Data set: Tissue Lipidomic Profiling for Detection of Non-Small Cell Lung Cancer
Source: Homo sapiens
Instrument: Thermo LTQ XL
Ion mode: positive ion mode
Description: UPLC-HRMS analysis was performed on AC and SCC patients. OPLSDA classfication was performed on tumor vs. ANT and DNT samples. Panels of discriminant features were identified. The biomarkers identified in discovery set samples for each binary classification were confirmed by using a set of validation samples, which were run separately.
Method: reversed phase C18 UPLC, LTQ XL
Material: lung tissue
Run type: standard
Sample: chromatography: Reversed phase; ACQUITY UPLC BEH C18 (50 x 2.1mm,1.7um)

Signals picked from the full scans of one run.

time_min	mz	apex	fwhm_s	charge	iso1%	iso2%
6.87	283.1902	1.7e5	23	-	-	-
6.87	212.1181	1.6e5	31	-	-	-
6.89	410.3472	1.3e5	12	-	-	-
6.91	311.2215	2.0e5	95	-	-	-
6.95	167.1178	1.4e5	12	-	-	-
6.95	327.2012	1.3e5	12	-	-	-
6.95	267.2317	1.1e5	9	-	-	-
6.97	737.6111	3.7e5	142	-	-	-
6.97	176.1069	1.6e5	42	-	-	-
6.97	193.1223	1.4e5	14	-	-	-
6.99	227.1835	1.3e5	20	-	-	-
6.99	925.2683	1.2e5	11	-	-	-
6.99	123.0806	1.2e5	7	-	-	-
7.01	543.3424	1.4e5	14	-	-	-
7.01	133.1012	1.4e5	11	-	-	-
7.03	651.5665	3.5e5	157	-	-	-
7.03	206.0457	1.8e5	148	-	-	-
7.03	419.3153	1.5e5	28	-	-	-
7.03	278.2477	1.3e5	11	-	-	-
7.03	256.2997	1.3e5	12	-	-	-
7.04	139.1229	1.6e5	26	-	-	-
7.04	132.1383	1.6e5	34	-	-	-
7.04	166.1226	1.5e5	11	-	-	-
7.04	241.1797	1.5e5	13	-	-	-
7.04	163.1117	1.2e5	9	-	-	-
7.06	183.1380	1.9e5	18	-	-	-
7.06	119.0858	1.5e5	9	-	-	-
7.06	311.1639	1.4e5	8	-	-	-
7.06	168.1018	1.4e5	13	-	-	-
7.06	294.2426	1.4e5	6	-	-	-
7.08	526.4310	1.7e5	94	-	-	-
7.08	242.2113	1.4e5	15	-	-	-
7.10	338.1508	2.2e5	316	-	-	-
7.10	277.2160	2.0e5	97	-	-	-
7.10	183.0804	1.8e5	204	-	-	-
7.10	172.0868	1.2e5	8	-	-	-
7.12	312.2531	1.9e5	66	-	-	-
7.14	153.1021	2.9e5	761	-	-	-
7.14	636.3979	2.2e5	25	-	-	-
7.14	217.1075	2.1e5	61	-	-	-
7.14	276.2613	2.0e5	70	-	-	-
7.14	101.0714	1.6e5	34	-	-	-
7.14	126.0915	1.5e5	15	-	-	-
7.14	685.5472	1.5e5	11	-	-	-
7.14	691.5972	1.3e5	11	-	-	-
7.16	173.0784	2.0e5	16	-	-	-
7.16	246.1013	1.8e5	35	-	-	-
7.16	160.0968	1.7e5	31	-	-	-
7.16	121.0762	1.6e5	9	-	-	-
7.16	658.4105	1.6e5	13	-	-	-
7.18	126.0663	2.1e5	590	-	-	-
7.18	173.1365	2.1e5	742	-	-	-
7.18	146.0712	1.7e5	113	-	-	-
7.18	592.8734	1.7e5	13	-	-	-
7.18	212.1181	1.7e5	23	-	-	-
7.18	278.2689	1.6e5	22	-	-	-
7.18	727.4643	1.5e5	13	-	-	-
7.18	341.3049	1.5e5	27	-	-	-
7.18	145.0760	1.4e5	11	-	-	-
7.20	198.1237	2.6e5	574	-	-	-
7.20	782.6402	2.6e5	56	-	-	-
7.20	305.2684	2.1e5	36	-	-	-
7.20	356.3158	1.9e5	39	-	-	-
7.20	556.4416	1.8e5	18	-	-	-
7.20	357.3556	1.7e5	73	-	-	-
7.20	355.3399	1.5e5	8	-	-	-
7.20	193.0971	1.5e5	19	-	-	-
7.20	241.2160	1.3e5	11	-	-	-
7.22	611.1325	2.2e5	8	-	-	-
7.22	231.0838	1.9e5	31	-	-	-
7.22	745.6418	1.7e5	27	-	-	-
7.22	367.1212	1.4e5	12	-	-	-
7.24	754.6182	3.8e5	147	-	-	-
7.24	355.0693	3.5e5	11	-	-	-
7.24	406.3516	2.2e5	33	-	-	-
7.24	113.1076	2.0e5	100	-	-	-
7.24	152.5435	1.9e5	9	-	-	-
7.24	146.0600	1.9e5	228	-	-	-
7.24	380.3370	1.8e5	42	-	-	-
7.26	666.5854	2.5e5	129	-	-	-
7.26	357.2322	2.4e5	495	-	-	-
7.26	176.0818	2.1e5	68	-	-	-
7.26	570.8603	2.0e5	6	-	-	-
7.26	161.0709	1.4e5	15	-	-	-
7.26	165.0658	1.2e5	9	-	-	-
7.28	135.1015	1.5e5	7	-	-	-
7.30	152.0817	3.9e5	787	-	-	-
7.30	159.1015	1.7e5	22	-	-	-
7.32	531.4983	2.4e5	31	-	-	-
7.32	814.6023	2.1e5	112	-	-	-
7.32	332.3310	2.0e5	269	-	-	-
7.32	758.5892	1.6e5	21	-	-	-
7.32	146.0811	1.3e5	7	-	-	-
7.34	136.0757	2.5e5	756	-	-	-
7.34	183.1128	1.8e5	80	-	-	-
7.34	172.0868	1.8e5	7	-	-	-
7.34	121.0861	1.7e5	22	-	-	-
7.34	176.1069	1.5e5	15	-	-	-
7.34	555.1717	1.5e5	11	-	-	-
7.34	334.2352	1.4e5	11	-	-	-
7.36	751.5559	1.5e5	7	-	-	-
7.36	420.2142	1.3e5	12	-	-	-
7.38	121.1243	3.0e5	13	-	-	-
7.38	592.8734	1.8e5	14	-	-	-
7.38	181.1083	1.6e5	27	-	-	-
7.38	246.2427	1.4e5	25	-	-	-
7.40	206.0457	2.0e5	18	-	-	-
7.40	691.5971	1.8e5	8	-	-	-
7.40	123.0806	1.4e5	13	-	-	-
7.40	139.0753	1.4e5	8	-	-	-
7.42	526.3328	2.6e5	9	-	-	-
7.42	294.2425	1.6e5	23	-	-	-
7.44	834.2185	2.5e5	20	1	70	78
7.44	180.1019	1.8e5	15	-	-	-
7.44	281.2473	1.7e5	13	-	-	-
7.44	745.6419	1.7e5	16	-	-	-
7.44	188.1280	1.5e5	15	-	-	-
7.44	392.3133	1.2e5	9	-	-	-
7.44	149.1074	1.2e5	9	-	-	-
7.46	150.1124	2.1e5	364	-	-	-
7.48	161.0821	3.2e5	765	-	-	-
7.48	183.0804	1.6e5	11	-	-	-
7.48	168.1018	1.5e5	19	-	-	-
7.49	460.2690	1.6e5	5	-	-	-
7.51	755.6214	2.5e5	126	-	-	-
7.51	202.1080	1.7e5	52	-	-	-
7.51	201.1131	1.6e5	32	-	-	-
7.51	504.3192	1.5e5	12	-	-	-
7.53	684.6499	2.0e5	11	-	-	-
7.53	323.0552	1.9e5	54	-	-	-
7.53	410.3472	1.3e5	12	-	-	-
7.53	113.0600	1.2e5	8	-	-	-
7.55	159.1015	1.7e5	32	-	-	-
7.55	246.1013	1.7e5	14	-	-	-
7.57	153.0910	2.2e5	23	-	-	-
7.57	584.5607	2.1e5	25	-	-	-
7.57	181.1222	1.9e5	45	-	-	-
7.57	173.0783	1.8e5	74	-	-	-
7.57	297.2617	1.8e5	28	-	-	-
7.57	225.1484	1.6e5	14	-	-	-
7.57	399.2357	1.6e5	13	-	-	-
7.57	146.1175	1.4e5	9	-	-	-
7.59	308.2429	2.3e5	493	-	-	-
7.59	556.4418	2.0e5	29	-	-	-
7.59	181.0971	1.8e5	19	-	-	-
7.59	183.1379	1.7e5	12	-	-	-
7.59	268.2270	1.6e5	32	-	-	-
7.59	211.1328	1.5e5	7	-	-	-
7.61	142.0862	2.1e5	397	-	-	-
7.61	480.3530	1.5e5	15	-	-	-
7.63	138.0661	3.5e5	327	-	-	-
7.63	703.4125	2.7e5	31	-	-	-
7.63	745.5060	2.3e5	58	1	76	-
7.63	188.1280	1.9e5	78	-	-	-
7.63	782.5470	1.8e5	23	-	-	-
7.63	1029.5572	1.7e5	13	-	-	-
7.63	595.5862	1.6e5	14	-	-	-
7.63	170.1539	1.5e5	15	-	-	-
7.63	157.0971	1.3e5	11	-	-	-
7.65	659.4064	2.8e5	146	-	-	-
7.65	217.1047	2.7e5	161	-	-	-
7.65	636.3978	2.5e5	63	-	-	-
7.65	759.5210	1.7e5	19	-	-	-
7.65	782.6407	1.7e5	16	-	-	-
7.65	338.3203	1.7e5	95	-	-	-
7.65	206.0457	1.5e5	9	-	-	-
7.65	135.0804	1.3e5	12	-	-	-
7.65	227.1282	1.3e5	11	-	-	-
7.67	437.1935	1.6e5	11	-	-	-
7.67	129.0659	1.5e5	8	-	-	-
7.67	175.0865	1.4e5	13	-	-	-
7.67	241.1797	1.4e5	19	-	-	-
7.69	239.2004	1.6e5	11	-	-	-
7.69	361.3656	1.5e5	14	-	-	-
7.71	327.0778	3.9e5	34	-	-	-
7.71	594.5815	3.4e5	41	-	-	-
7.71	792.6016	2.0e5	31	-	-	-
7.71	291.2721	1.8e5	23	-	-	-
7.71	237.1847	1.8e5	39	-	-	-
7.71	693.6125	1.4e5	19	-	-	-
7.71	121.0762	1.4e5	32	-	-	-
7.73	392.2874	1.6e5	35	-	-	-
7.73	172.0868	1.5e5	18	-	-	-
7.73	163.1117	1.3e5	7	-	-	-
7.75	326.3051	1.7e5	7	-	-	-
7.75	205.1082	1.6e5	23	-	-	-
7.75	132.1383	1.5e5	18	-	-	-
7.75	480.3529	1.5e5	12	-	-	-
7.77	180.1019	2.0e5	36	-	-	-
7.77	208.0393	1.9e5	73	-	-	-
7.77	363.3295	1.3e5	8	-	-	-
7.79	734.6477	2.9e5	147	-	-	-
7.79	150.0661	2.7e5	654	-	-	-
7.79	212.1644	2.1e5	277	-	-	-
7.79	747.5205	1.8e5	20	-	-	-
7.79	184.1332	1.6e5	59	-	-	-
7.81	150.0913	1.5e5	31	-	-	-
7.83	488.3941	1.7e5	28	-	-	-
7.83	331.3397	1.3e5	7	-	-	-
7.85	458.2802	2.6e5	164	-	-	-
